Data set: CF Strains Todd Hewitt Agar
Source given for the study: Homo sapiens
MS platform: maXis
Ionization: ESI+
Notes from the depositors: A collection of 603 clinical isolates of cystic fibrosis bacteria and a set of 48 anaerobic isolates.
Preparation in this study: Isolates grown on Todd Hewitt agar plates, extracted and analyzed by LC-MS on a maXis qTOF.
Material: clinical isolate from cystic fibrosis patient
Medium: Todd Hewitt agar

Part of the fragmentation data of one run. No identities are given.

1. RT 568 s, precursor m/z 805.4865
msms = {415.175: 727, 416.178: 314, 471.238: 999, 527.304: 935, 528.299: 567, 563.226: 244, 619.288: 193, 637.292: 270, 731.410: 235, 805.484: 453}

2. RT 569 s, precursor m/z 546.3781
msms = {137.061: 92, 183.064: 96, 432.234: 98, 434.252: 227, 435.254: 89, 437.213: 100, 543.422: 80, 544.361: 214, 544.423: 71, 546.377: 999}

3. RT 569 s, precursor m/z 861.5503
msms = {415.175: 999, 416.180: 353, 471.237: 955, 472.242: 437, 527.300: 759, 528.302: 296, 563.229: 456, 581.234: 464, 619.285: 327, 675.358: 288}

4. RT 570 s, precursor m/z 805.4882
msms = {415.176: 973, 416.176: 230, 471.237: 999, 527.299: 610, 528.299: 356, 563.231: 448, 581.236: 352, 675.355: 256, 745.470: 283, 805.478: 517}

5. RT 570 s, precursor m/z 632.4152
msms = {211.097: 197, 244.132: 92, 266.141: 122, 293.172: 222, 308.150: 247, 461.274: 89, 572.395: 277, 573.402: 106, 630.396: 212, 632.414: 999}

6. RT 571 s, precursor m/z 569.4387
msms = {219.172: 298, 239.061: 396, 251.143: 384, 291.119: 338, 307.205: 370, 308.207: 445, 363.269: 932, 511.269: 431, 513.371: 377, 569.438: 999}

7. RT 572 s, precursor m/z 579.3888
msms = {249.075: 85, 283.267: 80, 465.247: 219, 466.253: 95, 467.267: 202, 468.278: 117, 576.389: 115, 577.372: 472, 577.488: 78, 579.387: 999}

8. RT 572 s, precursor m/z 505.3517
msms = {116.115: 158, 173.137: 155, 226.100: 120, 263.087: 118, 279.082: 127, 281.116: 111, 393.224: 397, 503.292: 115, 503.331: 447, 505.354: 999}

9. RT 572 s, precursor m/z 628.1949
msms = {223.064: 833, 275.167: 555, 355.071: 975, 356.072: 574, 371.103: 999, 372.107: 479, 385.168: 321, 429.091: 464, 568.424: 699, 569.431: 447}

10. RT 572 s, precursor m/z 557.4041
msms = {123.097: 300, 149.060: 516, 169.088: 721, 177.090: 346, 193.121: 304, 195.065: 584, 197.080: 490, 221.044: 999, 223.066: 408, 241.072: 901}

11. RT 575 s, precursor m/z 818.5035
msms = {163.114: 111, 332.187: 170, 572.407: 124, 653.230: 98, 757.504: 127, 758.484: 219, 759.489: 100, 814.508: 120, 816.519: 129, 818.506: 999}

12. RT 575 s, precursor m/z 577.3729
msms = {141.132: 65, 459.254: 73, 465.242: 71, 537.310: 999, 537.387: 75, 538.312: 267, 539.315: 69, 540.334: 86, 575.355: 93, 577.370: 254}

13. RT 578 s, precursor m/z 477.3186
msms = {133.102: 192, 189.162: 120, 207.176: 195, 225.187: 194, 243.202: 118, 312.301: 116, 365.194: 226, 419.308: 118, 437.295: 131, 477.317: 999}

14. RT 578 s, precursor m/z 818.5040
msms = {314.178: 74, 332.181: 130, 377.232: 89, 569.341: 83, 757.498: 86, 758.486: 157, 759.484: 118, 761.452: 75, 816.486: 186, 818.506: 999}

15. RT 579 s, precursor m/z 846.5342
msms = {132.102: 54, 263.244: 50, 364.177: 48, 406.187: 46, 783.499: 56, 786.516: 68, 787.500: 52, 843.539: 238, 844.530: 212, 846.535: 999}

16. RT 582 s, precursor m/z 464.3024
msms = {134.100: 214, 190.085: 250, 194.047: 205, 222.040: 999, 223.048: 234, 278.101: 783, 334.164: 464, 351.184: 232, 352.177: 208, 390.225: 203}

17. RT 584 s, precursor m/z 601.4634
msms = {79.056: 136, 125.096: 145, 140.145: 141, 144.105: 155, 162.130: 141, 187.041: 136, 236.122: 233, 254.141: 220, 599.454: 157, 601.467: 999}

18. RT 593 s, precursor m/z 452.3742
msms = {95.091: 45, 109.122: 51, 164.106: 73, 171.002: 108, 189.018: 161, 301.142: 319, 302.145: 74, 413.266: 999, 414.271: 243, 414.335: 77}

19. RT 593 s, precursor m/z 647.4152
msms = {235.134: 457, 263.127: 276, 281.137: 117, 282.139: 118, 413.264: 358, 475.279: 132, 524.370: 118, 588.408: 120, 645.442: 551, 647.416: 999}

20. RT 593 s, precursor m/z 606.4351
msms = {217.124: 313, 258.149: 308, 276.161: 999, 322.169: 493, 336.184: 740, 364.174: 351, 434.292: 339, 494.313: 296, 604.415: 310, 606.436: 890}

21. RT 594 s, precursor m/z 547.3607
msms = {157.085: 999, 158.086: 181, 175.111: 158, 248.126: 228, 278.140: 168, 301.148: 154, 324.143: 169, 355.254: 155, 413.267: 571, 414.272: 309}

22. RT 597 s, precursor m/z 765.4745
msms = {219.097: 133, 283.119: 281, 309.135: 106, 388.245: 158, 406.185: 133, 663.493: 138, 761.504: 101, 763.464: 152, 763.578: 135, 765.475: 999}

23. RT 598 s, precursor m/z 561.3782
msms = {207.142: 98, 237.111: 284, 282.276: 150, 449.257: 221, 450.258: 104, 451.280: 141, 558.447: 131, 559.377: 190, 559.516: 110, 561.375: 999}

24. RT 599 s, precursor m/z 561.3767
msms = {179.072: 126, 235.129: 124, 237.113: 555, 263.129: 160, 389.248: 124, 449.250: 258, 450.243: 176, 559.380: 415, 559.522: 133, 561.379: 999}

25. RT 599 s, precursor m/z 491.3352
msms = {135.115: 119, 265.067: 166, 379.210: 489, 380.221: 194, 408.797: 151, 432.115: 123, 452.299: 140, 488.364: 141, 489.435: 158, 491.337: 999}

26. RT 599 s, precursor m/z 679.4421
msms = {237.074: 306, 311.151: 232, 339.342: 321, 388.241: 234, 423.285: 330, 465.339: 364, 477.319: 999, 577.454: 440, 677.420: 713, 679.441: 780}

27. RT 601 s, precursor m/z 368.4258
msms = {125.025: 130, 140.100: 123, 166.157: 102, 184.893: 250, 197.077: 107, 199.122: 132, 235.285: 95, 324.335: 125, 325.319: 132, 368.429: 999}

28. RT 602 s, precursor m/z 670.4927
msms = {87.044: 722, 255.086: 882, 336.148: 714, 470.340: 949, 562.338: 815, 610.464: 991, 668.357: 789, 668.420: 722, 668.492: 999, 668.665: 697}

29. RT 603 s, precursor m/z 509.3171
msms = {149.024: 41, 175.036: 42, 184.886: 59, 189.094: 45, 451.282: 47, 467.357: 43, 482.419: 48, 507.330: 53, 507.370: 54, 509.317: 999}

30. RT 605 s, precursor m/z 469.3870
msms = {81.067: 46, 161.018: 47, 171.128: 45, 173.134: 44, 198.967: 58, 281.933: 45, 441.345: 51, 467.323: 44, 467.368: 65, 469.388: 999}
